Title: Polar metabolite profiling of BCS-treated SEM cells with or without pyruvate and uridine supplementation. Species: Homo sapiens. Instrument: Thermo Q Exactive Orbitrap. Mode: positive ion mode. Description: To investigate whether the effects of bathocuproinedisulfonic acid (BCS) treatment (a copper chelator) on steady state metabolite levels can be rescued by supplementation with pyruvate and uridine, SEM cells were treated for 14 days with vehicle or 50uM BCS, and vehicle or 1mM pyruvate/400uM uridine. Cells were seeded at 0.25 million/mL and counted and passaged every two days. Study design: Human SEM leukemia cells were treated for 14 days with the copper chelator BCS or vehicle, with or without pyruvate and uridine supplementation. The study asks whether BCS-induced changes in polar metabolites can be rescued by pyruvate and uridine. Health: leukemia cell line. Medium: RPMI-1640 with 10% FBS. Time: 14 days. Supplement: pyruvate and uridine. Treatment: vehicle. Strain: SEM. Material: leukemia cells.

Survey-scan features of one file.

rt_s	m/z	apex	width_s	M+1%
122	202.143	2.1e5	7	-
122	330.335	2.0e5	18	-
122	242.211	2.0e5	10	-
122	425.335	1.9e5	6	-
122	211.132	1.8e5	16	-
122	479.092	1.5e5	7	-
122	179.106	1.4e5	10	-
122	371.313	1.3e5	9	-
122	213.159	1.2e5	117	-
123	487.097	5.0e5	10	-
123	273.253	3.4e5	9	-
123	465.283	3.0e5	7	-
123	225.148	3.0e5	7	-
123	173.080	2.8e5	12	-
123	482.322	2.8e5	10	-
123	500.303	2.7e5	7	-
123	221.138	2.6e5	9	-
123	171.101	2.2e5	13	-
123	197.153	2.0e5	15	-
123	115.075	2.0e5	27	-
123	123.116	1.9e5	19	-
123	157.085	1.3e5	12	-
125	114.037	5.1e5	7	-
125	352.130	5.1e5	9	-
125	241.169	4.5e5	10	-
125	207.158	4.2e5	9	-
125	91.054	3.6e5	10	-
125	315.226	3.3e5	12	-
125	464.280	3.2e5	9	-
125	397.303	3.0e5	12	-
125	312.237	2.7e5	7	-
125	517.329	2.7e5	10	-
125	153.091	2.6e5	13	-
125	421.257	2.5e5	9	-
125	312.113	2.5e5	13	-
125	113.059	2.5e5	7	-
125	321.017	2.3e5	9	-
125	234.133	2.1e5	24	-
125	307.109	1.9e5	7	-
125	179.143	1.7e5	9	-
125	356.262	1.7e5	6	-
125	297.216	1.3e5	7	-
126	652.406	4.5e5	10	-
126	393.157	4.4e5	6	-
126	373.059	4.2e5	7	-
126	200.164	4.1e5	9	-
126	628.376	3.1e5	9	-
126	233.078	2.9e5	7	-
126	696.430	2.4e5	7	-
126	672.405	2.1e5	10	-
126	780.450	1.7e5	9	-
128	258.205	5.1e5	9	-
128	692.398	4.8e5	10	44
128	736.427	3.3e5	10	-
128	252.059	3.3e5	7	-
128	606.367	2.8e5	9	-
128	650.390	2.7e5	9	84
128	220.132	2.3e5	7	-
128	288.216	2.2e5	7	-
128	540.330	2.1e5	9	-
128	694.413	1.9e5	9	-
128	223.180	1.9e5	9	-
128	139.075	1.7e5	13	-
128	286.200	1.6e5	18	-
128	169.085	1.6e5	22	-
128	210.148	1.5e5	16	-
128	465.076	1.3e5	6	-
128	141.091	1.3e5	19	-
129	281.195	4.2e5	9	-
129	191.127	2.8e5	9	-
129	274.200	2.6e5	9	-
129	329.242	2.3e5	10	-
129	230.117	2.0e5	9	-
129	716.428	1.9e5	7	-
129	168.138	1.9e5	18	-
129	186.148	1.8e5	9	-
129	513.113	1.7e5	6	-
129	518.316	1.7e5	10	-
129	236.149	1.4e5	9	-
129	147.091	1.0e5	69	-
129	197.092	9.8e4	6	-
129	290.268	9.6e4	18	-
131	562.339	2.9e5	7	36
131	584.353	2.8e5	10	57
131	253.104	2.5e5	102	-
131	199.169	2.2e5	18	-
131	240.144	2.0e5	6	-
131	371.324	1.9e5	9	-
131	299.195	1.8e5	6	-
131	214.143	1.7e5	10	-
131	310.109	1.6e5	15	-
131	230.138	1.5e5	16	-
131	474.289	1.4e5	10	-
132	173.132	3.8e5	7	-
132	138.127	3.7e5	7	-
132	277.127	3.5e5	7	-
132	183.101	3.1e5	10	-
132	124.112	2.9e5	7	-
132	346.155	2.8e5	10	-
132	331.257	2.8e5	6	-
132	227.177	2.7e5	6	-
132	191.142	2.6e5	9	-
132	282.146	2.5e5	6	-
132	395.992	2.4e5	7	-
132	413.020	2.2e5	7	-
132	202.180	2.2e5	18	-
132	136.112	2.2e5	75	-
132	345.284	2.2e5	6	-
132	270.169	2.0e5	9	-
132	245.187	2.0e5	10	-
132	149.117	1.7e5	12	-
132	150.127	1.6e5	108	-
132	83.085	1.4e5	7	-
132	452.276	1.4e5	9	-
132	174.112	1.3e5	30	-
132	301.211	1.2e5	9	-
132	81.069	9.0e4	7	-
134	472.273	5.2e5	7	-
134	294.154	4.0e5	7	-
134	432.308	3.7e5	9	-
134	450.319	3.7e5	9	-
134	179.091	2.9e5	6	-
134	274.273	2.7e5	12	-
134	414.298	2.7e5	7	-
134	238.044	2.3e5	9	-
134	247.087	2.0e5	15	-
134	209.138	2.0e5	16	-
134	491.038	1.8e5	7	-
134	196.118	1.7e5	6	-
134	72.044	1.5e5	9	-
134	254.159	1.5e5	6	-
134	133.101	1.3e5	7	-
134	73.064	9.8e4	10	-
135	517.119	3.4e5	9	-
135	532.438	2.1e5	109	-
135	481.048	1.9e5	6	-
135	327.981	1.9e5	6	-
135	87.623	1.7e5	13	-
135	208.112	1.7e5	10	-
135	154.122	1.7e5	13	-
135	123.099	1.5e5	9	-
135	200.128	1.5e5	13	-
135	215.127	1.3e5	12	-
135	240.232	1.2e5	6	-
135	184.112	1.2e5	15	-
137	223.154	4.6e5	7	-
137	428.246	4.0e5	7	-
137	165.102	3.3e5	7	-
137	273.217	2.9e5	6	-
137	164.074	2.8e5	6	-
137	156.138	2.3e5	15	-
137	229.190	1.9e5	6	-
137	267.180	1.8e5	6	-
137	499.098	1.7e5	7	-
138	516.007	5.2e5	7	-
138	165.112	2.9e5	7	-
138	340.210	1.6e5	18	-
138	153.102	1.6e5	14	-
140	213.123	5.1e5	6	-
140	357.236	5.0e5	7	-
140	251.175	4.9e5	7	-
140	313.966	4.8e5	4	-
140	233.124	4.8e5	6	-
140	179.127	4.7e5	10	-
140	152.107	4.4e5	9	-
140	265.164	3.8e5	6	-
140	451.060	3.7e5	7	-
140	219.056	3.6e5	6	-
140	485.081	3.6e5	6	-
140	227.211	2.9e5	10	-
140	156.080	2.8e5	11	-
140	384.220	2.6e5	7	-
140	518.003	2.2e5	9	-
140	298.163	2.1e5	9	-
140	219.112	1.8e5	9	-
140	213.148	1.6e5	10	-
140	680.472	1.6e5	103	-
140	126.091	1.5e5	9	-
140	202.086	1.5e5	9	-
140	359.179	1.4e5	7	-
140	235.117	1.2e5	9	-
140	260.148	1.2e5	6	-
140	128.107	1.1e5	30	-
140	269.210	9.9e4	128	-
140	202.118	9.6e4	6	-
140	274.164	9.0e4	9	-
141	174.148	5.3e5	6	-
141	367.003	5.1e5	4	-
141	242.174	4.8e5	7	-
141	152.143	4.2e5	4	-
141	262.150	4.2e5	6	-
141	343.111	3.1e5	6	-
141	251.148	3.0e5	4	-
141	186.112	2.5e5	11	-
141	246.169	2.2e5	6	-
141	215.138	2.2e5	6	-
141	135.116	2.1e5	22	-
141	226.143	2.1e5	9	-
141	153.127	1.9e5	4	-
141	328.258	1.9e5	6	-
141	142.122	1.9e5	23	-
141	311.032	1.8e5	11	-
141	232.190	1.7e5	4	-
141	244.154	1.7e5	22	-
141	136.075	1.5e5	17	-
141	185.117	1.4e5	13	-
141	227.127	1.3e5	18	-
141	137.059	1.3e5	8	-
141	156.101	1.3e5	20	-
141	128.070	1.2e5	81	-
141	140.107	1.2e5	20	-
141	171.101	1.1e5	11	-
141	184.096	1.1e5	7	-
141	168.101	1.1e5	26	-
141	313.174	9.4e4	91	-
141	212.128	8.7e4	6	-
141	179.070	8.4e4	6	-
143	177.112	4.1e5	17	-
143	341.169	4.1e5	7	-
143	283.029	2.5e5	18	-
143	284.132	1.9e5	6	-
143	160.133	1.6e5	24	-
143	358.205	1.6e5	6	-
143	194.117	1.6e5	105	-
143	356.252	1.2e5	11	-
143	211.045	1.2e5	17	-
143	166.086	1.0e5	74	-
143	228.122	9.7e4	12	-
143	334.182	9.7e4	6	-
144	184.133	3.0e5	12	-
144	183.112	2.6e5	14	-
144	202.143	1.3e5	47	-
144	142.086	1.0e5	78	-
144	130.122	1.0e5	29	-
144	240.180	8.4e4	15	-
144	123.040	6.0e4	66	-
146	231.170	1.3e5	20	-
146	253.154	6.1e4	138	-
147	181.097	5.8e4	12	-
149	250.987	3.3e5	85	-
149	139.086	1.9e5	17	-
149	290.093	7.7e4	17	-
150	234.076	2.7e5	57	-
150	189.196	7.6e4	74	-
150	118.122	7.2e4	126	-
150	207.112	6.8e4	15	-
150	256.226	5.5e4	63	-
150	152.128	4.3e4	15	-
150	173.128	3.9e4	11	-
152	314.179	1.1e5	18	-
152	648.457	6.6e4	87	-
152	187.144	6.4e4	14	-
152	286.055	4.8e4	12	-
152	219.174	3.6e4	9	-
153	121.076	2.3e5	9	-
153	123.091	6.8e4	53	-
153	190.097	6.7e4	6	-
153	174.204	6.2e4	75	-
153	300.070	5.5e4	9	-
153	284.123	5.4e4	8	-
153	754.525	5.0e4	12	-
153	311.185	4.8e4	42	-
153	254.107	4.4e4	18	-
155	214.107	4.4e5	17	14
155	216.122	2.8e5	30	-
155	256.092	1.4e5	14	-
155	222.052	1.4e5	11	-
155	270.096	1.1e5	15	-
155	239.078	7.5e4	9	-
155	261.047	7.5e4	15	-
155	160.075	7.0e4	21	-
155	297.133	6.8e4	81	-
155	438.376	6.2e4	68	-
155	326.252	5.2e4	30	-
155	267.195	4.6e4	60	-
156	181.026	5.3e5	11	-
156	199.096	3.3e5	21	-
156	124.075	3.1e5	12	-
156	172.096	2.1e5	21	-
156	198.052	1.6e5	11	-
156	227.175	7.9e4	24	-
156	155.070	6.3e4	94	-
156	248.169	6.3e4	17	-
156	384.293	4.3e4	14	-
156	297.107	3.9e4	11	-
158	169.097	1.7e5	20	-
158	72.081	6.5e4	66	-
158	211.107	4.6e4	29	-
158	297.241	4.3e4	21	-
161	531.407	5.2e4	47	-
161	461.205	4.7e4	23	-
161	279.179	4.5e4	63	-
161	279.092	3.7e4	9	-
162	210.012	1.0e5	27	-
162	336.324	6.6e4	81	-
162	144.102	6.0e4	42	-
162	258.096	5.9e4	21	-
164	208.015	3.5e5	26	-
164	332.329	2.2e5	30	-
164	229.070	9.9e4	14	-
165	127.050	3.0e5	12	-
165	125.071	2.1e5	60	-
165	89.079	5.5e4	68	-
165	344.994	5.4e4	35	-
165	116.016	5.2e4	14	-
165	116.107	5.0e4	60	-
165	179.081	4.5e4	27	-
165	207.158	4.4e4	14	-
167	268.960	5.3e5	45	8
167	170.044	5.1e5	15	-
167	89.059	4.3e5	18	-
167	188.055	2.4e5	18	-
167	155.117	1.3e5	17	-
167	165.048	1.1e5	12	-
167	313.102	8.7e4	21	-
167	214.070	7.9e4	27	-
167	110.060	6.2e4	17	-
167	431.381	5.8e4	36	-
167	186.148	5.4e4	62	-
167	283.189	4.9e4	15	-
167	291.252	4.5e4	11	-
167	110.023	4.2e4	8	-
168	124.063	5.3e5	15	-
168	228.047	1.5e5	17	-
168	433.029	6.2e4	23	-
168	299.950	5.3e4	21	-
168	95.060	5.2e4	15	-
168	201.123	4.6e4	18	-
168	96.080	4.3e4	35	-
170	100.075	3.4e5	42	-
170	333.333	5.6e4	30	-
170	284.196	4.6e4	30	-
170	205.190	4.3e4	23	-
170	530.904	3.8e4	11	-
171	366.073	4.7e5	27	16
171	130.086	3.9e5	23	-
171	568.988	1.9e5	21	28
171	721.500	9.6e4	113	-
171	514.930	7.9e4	39	-
171	255.074	7.6e4	33	-
171	202.107	7.1e4	65	-
171	115.123	5.7e4	27	-
171	300.143	5.5e4	14	-
171	136.100	5.5e4	12	-
171	539.168	5.5e4	21	-
171	370.043	4.6e4	18	-
171	321.067	4.5e4	9	-
171	238.089	4.3e4	14	-
173	301.065	1.4e5	11	-
173	86.060	1.2e5	91	-
173	131.081	1.2e5	12	-
173	206.138	1.1e5	30	-
173	299.086	1.1e5	15	-
173	347.079	8.3e4	26	-
173	207.123	7.3e4	71	-
173	171.076	6.2e4	12	-
173	376.057	5.5e4	9	-
173	294.053	5.0e4	27	-
173	186.095	4.7e4	8	-
173	244.154	4.4e4	29	-
173	308.278	4.0e4	12	-
174	298.095	3.6e5	15	12
174	129.102	2.7e5	109	-
174	284.933	1.2e5	47	-
174	206.066	1.1e5	12	-
174	157.097	6.3e4	38	-
174	394.350	4.7e4	9	-
176	296.097	2.9e5	15	-
176	213.087	2.7e5	14	-
176	265.070	2.3e5	14	-
176	243.054	1.8e5	78	-
176	174.076	7.3e4	20	-
176	172.169	4.5e4	32	-
176	222.112	4.2e4	17	-
176	233.174	4.2e4	32	-
176	294.226	4.1e4	14	-
176	285.205	3.9e4	11	-
177	197.044	1.6e5	20	-
177	166.089	1.5e5	12	-
177	72.044	6.3e4	15	-
177	224.164	5.8e4	20	-
177	143.081	5.1e4	12	-
177	218.138	4.9e4	15	-
177	75.055	4.5e4	36	-
177	219.174	4.4e4	20	-
179	118.050	3.2e5	11	-
179	208.154	2.8e5	18	-
179	137.071	2.4e5	12	-
179	157.169	2.2e5	66	-
179	444.377	1.3e5	109	31
179	166.090	1.3e5	29	-
179	253.190	1.2e5	14	-
179	132.065	1.1e5	17	-
179	168.065	8.7e4	21	-
179	377.164	7.4e4	134	-
179	199.107	7.3e4	40	-
179	96.044	6.6e4	17	-
179	166.049	6.3e4	6	-
179	406.147	5.6e4	14	-
179	99.055	5.5e4	45	-
